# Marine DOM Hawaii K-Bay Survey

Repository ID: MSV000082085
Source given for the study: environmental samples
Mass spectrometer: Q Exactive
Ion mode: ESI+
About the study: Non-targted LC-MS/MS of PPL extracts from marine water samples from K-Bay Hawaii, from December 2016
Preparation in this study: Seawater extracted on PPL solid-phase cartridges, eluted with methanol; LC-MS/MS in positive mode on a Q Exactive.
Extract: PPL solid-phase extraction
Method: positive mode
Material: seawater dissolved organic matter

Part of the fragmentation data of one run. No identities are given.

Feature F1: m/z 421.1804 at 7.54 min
strong (>30%): 421.1795
medium (5-30%): 81.0699 87.0440 95.0492 95.0854 105.0700 107.0855 109.0649 111.0806 119.0857 121.1010 133.1010 189.0908 199.1122 203.1063 255.1379 283.1686 327.1586 341.1747 359.1866 387.1805 405.1927

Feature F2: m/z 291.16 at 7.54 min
strong (>30%): 107.0853 171.1169 173.0809 245.1533 273.1482 291.1574
medium (5-30%): 81.0701 105.0699 109.0649 111.0441 119.0852 121.1015 131.0856 145.1015 159.1168 173.0963 185.1324 199.1121 203.1068 231.1017 231.1374 273.1846

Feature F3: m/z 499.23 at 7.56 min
strong (>30%): 261.1095
medium (5-30%): 117.0910 175.1328 262.1125
weak (<5%): 95.0493 107.0853 109.0648 109.1015 115.0754 117.0697 145.1013 159.0806 173.0966 191.1072 214.1442 447.3484

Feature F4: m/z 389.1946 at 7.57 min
strong (>30%): 389.1947
medium (5-30%): 95.0855 109.0648 109.1013 119.0858 121.1012 123.0803 131.0857 135.0806 139.0755 157.1012 159.1170 169.1012 173.0970 179.1066 227.1839 297.1841 343.1917 349.1625 371.1852 372.1865 373.1640

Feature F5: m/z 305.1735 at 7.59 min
strong (>30%): 287.1635 305.1731
medium (5-30%): 81.0702 93.0699 95.0857 105.0698 109.0648 119.0857 121.1014 123.0802 131.0855 133.1014 145.1012 157.1018 171.1169 185.0960 185.1327 199.1115 203.1060 245.1536 259.1327 259.1694

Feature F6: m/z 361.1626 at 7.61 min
strong (>30%): 361.1627
medium (5-30%): 93.0702 95.0492 109.0650 121.1012 123.0805 133.1013 145.1012 155.0705 157.1017 161.0965 171.1167 255.1374 269.1528 283.1687 297.1467 301.1423 315.1580 327.1587 343.1529 343.1906 345.1684

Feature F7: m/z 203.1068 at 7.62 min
strong (>30%): 185.0961 203.1065
medium (5-30%): 161.0961 163.0754 186.0994
weak (<5%): 91.0211 91.0542 97.1012 105.0701 121.0282 129.0696 139.9821 143.0854 157.1016 175.1120

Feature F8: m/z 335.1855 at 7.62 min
strong (>30%): 271.1689 317.1748 335.1835
medium (5-30%): 81.0700 95.0854 107.0857 109.1010 119.0856 133.1016 145.1009 159.1168 171.1168 173.1330 197.1318 257.1536 273.1479 289.1433 289.1761 295.0696 299.1634 318.1758 319.1530

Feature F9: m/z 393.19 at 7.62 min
strong (>30%): 393.1895
medium (5-30%): 81.0702 87.0441 95.0856 107.0857 109.0649 109.1013 121.1012 133.1012 145.1014 157.1012 159.0807 161.0960 185.1325 287.1645 315.1579 331.1899 341.1754 359.1866 375.1802 377.1585 377.2004

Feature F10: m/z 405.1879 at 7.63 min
strong (>30%): 405.1901
medium (5-30%): 81.0701 95.0493 105.0699 107.0854 109.1014 119.0856 123.0804 131.0856 133.1011 135.0803 145.1009 161.0963 163.0749 177.0914 197.1327 199.1115 325.1803 343.1900 371.1849 387.1797 389.1958

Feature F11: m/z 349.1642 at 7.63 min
strong (>30%): 349.1624
medium (5-30%): 97.0648 105.0699 107.0856 111.0442 123.0804 133.1014 145.1012 147.0805 157.1014 159.1168 197.1322 229.1224 243.1388 257.1536 285.1475 287.1635 305.1738 315.1579 331.1540 331.1898 333.1667

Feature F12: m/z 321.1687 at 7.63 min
strong (>30%): 217.0500 321.1681
medium (5-30%): 95.0492 95.0856 105.0700 107.0857 119.0855 133.1011 135.0801 145.1014 159.1170 171.1170 173.0964 201.1275 243.1382 257.1540 275.1639 281.1156 289.1064 303.1586 303.1953 305.1737

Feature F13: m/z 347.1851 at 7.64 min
strong (>30%): 347.1842
medium (5-30%): 81.0701 93.0699 95.0493 95.0855 107.0855 109.0649 119.0857 121.1013 135.0803 145.1013 157.1013 159.1168 171.1167 173.0961 181.1014 195.1164 283.1685 301.1797 329.1379 329.1750 330.1741

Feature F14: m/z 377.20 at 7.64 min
strong (>30%): 377.1947
medium (5-30%): 81.0702 83.0494 95.0856 107.0855 109.0650 109.1011 121.1012 123.0807 145.1015 161.0963 171.1165 173.0964 189.0911 271.1681 299.1642 315.1585 331.1900 341.1761 343.1545 359.1859 361.1647

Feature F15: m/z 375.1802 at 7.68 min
strong (>30%): 375.1784
medium (5-30%): 81.0699 93.0698 95.0856 105.0698 107.0855 109.0648 119.0856 121.1012 123.0806 131.0857 133.1016 145.1015 159.0806 171.1170 173.0956 173.1330 189.0903 313.1414 335.1463 341.1750 357.1700

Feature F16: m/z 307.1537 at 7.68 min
strong (>30%): 307.1516
medium (5-30%): 81.0701 93.0698 105.0701 107.0855 109.0650 121.1013 133.1011 134.0966 145.1014 159.1169 161.0962 171.1169 173.0960 215.1076 229.1224 243.1380 261.1485 276.1225 289.1433 289.1792 291.1593

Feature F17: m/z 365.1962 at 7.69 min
strong (>30%): 277.1804 287.1636 301.1779 303.1587 331.1579 331.1837 347.1853 349.1636 365.1942
medium (5-30%): 81.0700 95.0855 109.0648 131.0857 157.1013 161.0960 185.1323 213.1272 243.1380 259.1681 269.1527 329.1742 349.2017

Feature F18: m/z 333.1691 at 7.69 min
strong (>30%): 333.1675
medium (5-30%): 81.0699 93.0700 95.0491 95.0856 107.0854 109.0649 119.0854 121.1010 133.1011 145.1013 157.1015 159.1167 161.0958 171.1167 185.1320 227.1432 241.1588 269.1533 287.1642 315.1578 315.1947

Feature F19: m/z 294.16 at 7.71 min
strong (>30%): 95.0857 107.0856 109.0649 119.0853 121.1007 123.0800 131.0855 133.1012 147.0802 157.1012 161.0964 171.1164 175.1109 189.1277 203.1064 217.1223 231.1390 235.1315 249.1025 249.1486 259.1318 277.1435

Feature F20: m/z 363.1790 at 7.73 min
strong (>30%): 363.1785
medium (5-30%): 81.0701 95.0856 109.1013 123.0804 145.1011 149.0234 159.1169 173.0963 203.1067 215.1074 239.1432 257.1533 285.1477 299.1643 301.1425 317.1736 327.1580 329.1747 331.1530 345.1699 347.1865

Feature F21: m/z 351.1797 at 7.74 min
strong (>30%): 81.0701 119.0858 133.1013 157.1020 271.1692 273.1488 289.1789 317.1741 333.1697 335.1477 335.1854 351.1797
medium (5-30%): 97.0648 109.1010 113.0597 121.1013 135.0806 145.1012 171.1166 213.1276 287.1638 289.1429

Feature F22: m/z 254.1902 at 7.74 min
strong (>30%): 214.1202 254.1902

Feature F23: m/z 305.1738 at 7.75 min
strong (>30%): 81.0701 95.0854 123.0806 140.1067 287.1633 305.1727
medium (5-30%): 93.0701 99.0442 105.0700 107.0856 109.0648 119.0856 145.1012 157.1016 159.1169 161.0963 171.1165 185.1326 231.1379 245.1531 259.1680 268.0198

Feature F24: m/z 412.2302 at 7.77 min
strong (>30%): 81.0701 83.0494 87.0442 95.0493 95.0855 99.0441 107.0855 109.0649 119.0857 123.0803 135.0802 145.1011 151.0751 157.1015 161.0958 229.1227 249.2064 327.1579 335.1483 345.1707 377.1571 377.1945

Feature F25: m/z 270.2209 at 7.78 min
strong (>30%): 270.2213
weak (<5%): 83.0857

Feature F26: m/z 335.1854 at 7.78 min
strong (>30%): 95.0855 317.2116 335.1837
medium (5-30%): 81.0700 107.0855 109.0651 119.0857 133.1011 145.1014 157.1010 159.1174 171.1169 173.1326 191.1072 217.1223 243.1384 257.1537 273.1484 289.1794 299.1998 317.1745 319.1537

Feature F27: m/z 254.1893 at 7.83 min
strong (>30%): 214.1203 254.1902

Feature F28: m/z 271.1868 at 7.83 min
strong (>30%): 271.1876
weak (<5%): 153.0549

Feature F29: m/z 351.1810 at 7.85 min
strong (>30%): 271.1690 317.1747 333.1693 335.1850 351.1784
medium (5-30%): 93.0698 95.0490 95.0855 107.0856 113.0598 119.0855 131.0858 133.1010 145.1013 157.1014 159.0807 159.1169 161.0964 185.1326 257.1539 287.1631 289.1789

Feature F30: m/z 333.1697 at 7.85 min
strong (>30%): 333.1670
medium (5-30%): 95.0856 105.0700 107.0855 109.1011 119.0855 121.1010 127.0754 133.1013 145.1010 155.0705 159.1172 161.0964 171.1168 172.0752 173.0955 259.1326 269.1544 287.1636 288.1617 315.1587 315.1959

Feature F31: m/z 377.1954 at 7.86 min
strong (>30%): 377.1950
medium (5-30%): 81.0701 87.0441 93.0700 95.0854 107.0855 109.0648 109.1014 119.0855 135.0803 145.1015 157.1013 161.0960 189.0918 201.0913 215.1068 257.1541 315.1583 343.1541 359.1473 359.1864 361.1641

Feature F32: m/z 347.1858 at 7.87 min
strong (>30%): 347.1844
medium (5-30%): 93.0702 95.0857 107.0855 109.1013 119.0857 121.0650 121.1012 123.0806 131.0858 133.1010 145.1014 147.0807 161.0965 199.1119 209.1324 283.1687 301.1423 301.1795 311.1643 329.1377 329.1747

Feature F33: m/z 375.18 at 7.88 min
strong (>30%): 375.1783
medium (5-30%): 95.0857 105.0702 107.0856 123.0803 135.0804 145.1014 157.1013 161.0963 171.1169 173.0961 175.1120 197.1327 199.1115 269.1532 297.1472 315.1584 357.1692 357.2070 359.1857
weak (<5%): 95.0493 133.1011

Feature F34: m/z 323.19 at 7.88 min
strong (>30%): 81.0701 87.0441 93.0700 95.0856 107.0854 109.1012 111.0441 119.0856 121.1013 133.1010 137.0961 145.1015 157.1015 161.0957 185.1331 259.1679 261.1490 287.1638 305.1742 306.2199 307.1539 307.1893

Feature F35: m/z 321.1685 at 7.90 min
strong (>30%): 111.0441 321.1679
medium (5-30%): 81.0700 105.0698 107.0855 115.0752 119.0859 133.1014 145.1013 171.1378 173.1329 187.1119 215.1434 243.1376 257.1529 261.1482 275.1638 287.1636 303.1580 303.1945 304.1609 305.1737

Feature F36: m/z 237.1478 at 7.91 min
strong (>30%): 237.1483
medium (5-30%): 81.0703 93.0702 95.0855 107.0857 109.1016 119.0859 121.1015 131.0859 133.1011 135.0804 149.0969 159.1170 163.0756 164.1075 173.1333 177.0906 177.1273 179.1073 191.1429 206.1193 219.1382

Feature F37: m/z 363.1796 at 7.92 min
strong (>30%): 363.1785
medium (5-30%): 83.0493 89.0598 95.0855 105.0700 119.0856 131.0852 133.1012 159.1171 171.1172 185.0807 187.1115 197.1324 215.1072 271.1683 283.1689 285.1490 299.1642 301.1795 329.1745 345.1700 347.1862

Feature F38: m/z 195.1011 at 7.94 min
strong (>30%): 121.1012 135.0805 149.0962 177.0912 195.1013
medium (5-30%): 91.0543 93.0700 95.0856 107.0856 109.0650 117.0699 119.0856 121.0649 135.0442 135.1168 136.0475 137.0595 153.0910 163.0757 167.1066 177.1636 178.0952

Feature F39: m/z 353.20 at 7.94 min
strong (>30%): 81.0701 95.0857 107.0854 109.0648 109.1012 111.0441 119.0857 121.1013 133.1011 145.1013 170.1174 202.9116 230.1416 259.1332 277.1423 291.1593 305.1377 313.1401 319.1572 319.1901 337.1633 353.1956

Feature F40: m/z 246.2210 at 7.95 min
strong (>30%): 246.2216
medium (5-30%): 124.0870 229.0753
weak (<5%): 95.0856 107.0855 119.0854 133.1012 148.0871 159.0802 159.1169 173.0960 173.1322 187.0755 187.1118 201.1276 229.1230

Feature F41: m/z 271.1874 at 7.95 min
strong (>30%): 271.1879
medium (5-30%): 271.2221

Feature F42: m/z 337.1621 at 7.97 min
strong (>30%): 119.0854 151.0759 235.1329 275.1633 321.1700 337.1624
medium (5-30%): 81.0701 95.0858 97.0285 99.0442 107.0857 109.0649 109.1013 123.0806 145.1010 157.1012 159.1171 161.0964 261.1489 303.1583 305.1353 319.1895

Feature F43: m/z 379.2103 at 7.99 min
strong (>30%): 95.0857 107.0856 109.0649 133.1010 157.1012 243.1375 299.1635 317.1742 317.2123 335.2218 345.1698 363.1808 379.2111
medium (5-30%): 81.0702 119.0858 121.1014 123.0805 159.1171 171.1173 257.1532 299.2001 343.1910

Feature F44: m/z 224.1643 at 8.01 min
strong (>30%): 206.1541 224.1647
medium (5-30%): 93.0699 119.0858 150.0267 164.1071 165.0909 207.1377 207.1574
weak (<5%): 95.0856 105.0698 107.0857 109.0650 121.1013 123.0807 147.0807 147.1172 151.0758 152.1075 163.0993 165.1274 178.1229

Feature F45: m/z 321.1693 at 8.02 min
strong (>30%): 321.1681
medium (5-30%): 107.0857 109.0286 109.0648 123.0807 133.1016 135.0802 145.1014 147.1168 148.0520 157.1013 173.1329 215.1435 243.1380 245.1173 257.1537 275.1643 285.1479 287.1643 303.1588 304.1599 305.1733

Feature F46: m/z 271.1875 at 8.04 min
strong (>30%): 271.1879
weak (<5%): 109.0285

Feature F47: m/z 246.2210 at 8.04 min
strong (>30%): 246.2216
medium (5-30%): 124.0871
weak (<5%): 81.0701 93.0700 95.0855 105.0700 115.0755 133.1012 145.1008 148.0868 159.1169 165.1136 173.0958 173.1326 187.1121 187.1482 201.1276 206.1905 229.1228

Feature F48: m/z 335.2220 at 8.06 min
strong (>30%): 81.0701 95.0856 119.0858 171.1165 173.1328 205.1230 217.1221 219.1386 243.1381 299.2002 305.2108 317.2113 318.2151 319.1546 335.2212
medium (5-30%): 93.0700 107.0858 129.0550 145.1015 159.1170 185.1326 199.1475

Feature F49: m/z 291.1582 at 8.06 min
strong (>30%): 85.0650 99.0441 113.0598 157.0864 219.1747 291.1578
medium (5-30%): 95.0857 105.0702 111.0442 119.0857 145.1014 151.0757 157.1010 159.1175 171.1172 185.1331 231.1389 245.1542 259.1334 273.1510 273.1811 275.1654

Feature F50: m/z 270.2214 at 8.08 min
strong (>30%): 270.2215
weak (<5%): 109.0285 149.0962 177.0911

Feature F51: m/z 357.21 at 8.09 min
strong (>30%): 81.0701 90.9767 93.0698 105.0698 107.0858 109.0649 109.1011 119.0856 121.1014 133.1014 135.0805 143.0856 145.1013 147.1172 157.1011 159.1171 161.0962 173.0960 220.9346 317.1362 317.1710 323.1852

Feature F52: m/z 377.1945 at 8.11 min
strong (>30%): 377.1939
medium (5-30%): 81.0701 93.0701 95.0855 107.0853 109.1011 119.0856 121.1014 133.1015 135.0801 145.1013 161.0961 170.1175 171.1168 191.1064 229.1230 315.1580 315.1948 343.1543 345.1683 359.1851 361.1619

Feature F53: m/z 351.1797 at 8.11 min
strong (>30%): 119.0860 159.1175 317.1747 335.1859 351.1785
medium (5-30%): 93.0701 95.0857 107.0857 113.0598 121.1011 145.1014 149.0964 161.0967 171.1170 185.1328 203.1068 227.1433 231.1384 273.1485 287.1642 333.1704 333.2070

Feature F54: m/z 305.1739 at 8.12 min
strong (>30%): 287.1635 305.1729
medium (5-30%): 93.0701 107.0856 109.1012 111.0440 119.0857 121.1014 131.0857 133.1012 145.1015 157.1013 159.1173 161.0965 171.1170 173.0965 185.1321 199.1116 203.1068 259.1704 288.1680 289.1421

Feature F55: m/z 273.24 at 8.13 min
strong (>30%): 273.2406
weak (<5%): 81.0701 91.0542 93.0700 95.0857 105.0697 107.0857 109.1014 111.0443 119.0856 131.0857 133.1014 145.1011 149.0959 155.0701 157.1014 161.1322 171.1172 213.0915 213.1277 229.0679 255.1392

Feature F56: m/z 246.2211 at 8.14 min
strong (>30%): 246.2217
medium (5-30%): 124.0870 206.1906
weak (<5%): 107.0859 110.0603 131.0855 137.0053 145.1013 148.0867 159.0807 159.1170 165.1137 173.0962 173.1325 187.0754 187.1122 187.1481 201.1283 229.1231

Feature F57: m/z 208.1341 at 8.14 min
strong (>30%): 84.9599 208.1332
medium (5-30%): 102.9704 125.9863 143.9969
weak (<5%): 105.0336 107.0856 120.9809 121.1014 123.0441 135.1168 149.0599 149.0964 149.1327 150.0661 162.0076 165.0783

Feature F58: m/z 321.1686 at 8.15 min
strong (>30%): 321.1680
medium (5-30%): 81.0702 89.0599 95.0857 105.0699 107.0853 119.0856 121.1015 125.0598 133.1010 143.0858 157.1016 159.1170 187.0962 201.1275 243.1382 257.1532 261.1490 275.1645 287.1619 303.1587 305.1742

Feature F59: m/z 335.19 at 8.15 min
strong (>30%): 81.0699 95.0856 105.0700 107.0855 109.0650 111.1169 119.0853 129.1276 133.1012 135.0807 145.1013 157.0866 157.1015 159.1169 173.0965 185.1324 243.1381 289.1792 295.1313 299.1630 303.1595 317.1747

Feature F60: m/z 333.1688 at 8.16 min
strong (>30%): 333.1679
medium (5-30%): 81.0702 93.0701 95.0856 107.0856 109.0648 119.0855 133.1011 135.0807 145.1013 157.1012 159.1168 171.1197 173.0966 175.1120 183.1174 199.0963 227.1433 287.1640 315.1583 315.1954 316.1987

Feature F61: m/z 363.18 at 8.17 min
strong (>30%): 363.1783
medium (5-30%): 81.0703 93.0702 95.0858 107.0857 109.0650 109.1014 113.0599 119.0858 121.1013 123.0806 133.1014 145.1014 149.0239 187.1124 243.1383 257.1533 301.1796 319.1904 329.1752 345.1694 347.1869

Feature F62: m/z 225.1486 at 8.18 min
strong (>30%): 169.0861 207.1384 225.1487
medium (5-30%): 81.0703 84.9598 91.0545 105.0699 107.0857 109.0650 109.1016 121.1014 125.0598 133.1011 143.9969 147.1169 161.9698 162.0076 165.0914 165.1276 170.0892 193.1225 208.1419

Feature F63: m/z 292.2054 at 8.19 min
strong (>30%): 292.2057
medium (5-30%): 275.1645
weak (<5%): 95.0857 105.0699 107.0855 109.0648 115.0753 119.0855 133.1013 139.0733 145.1011 159.1171 173.0963 173.1328 187.1116 191.1059 215.1072 219.1017 219.1743 247.1697 257.1530 275.1277
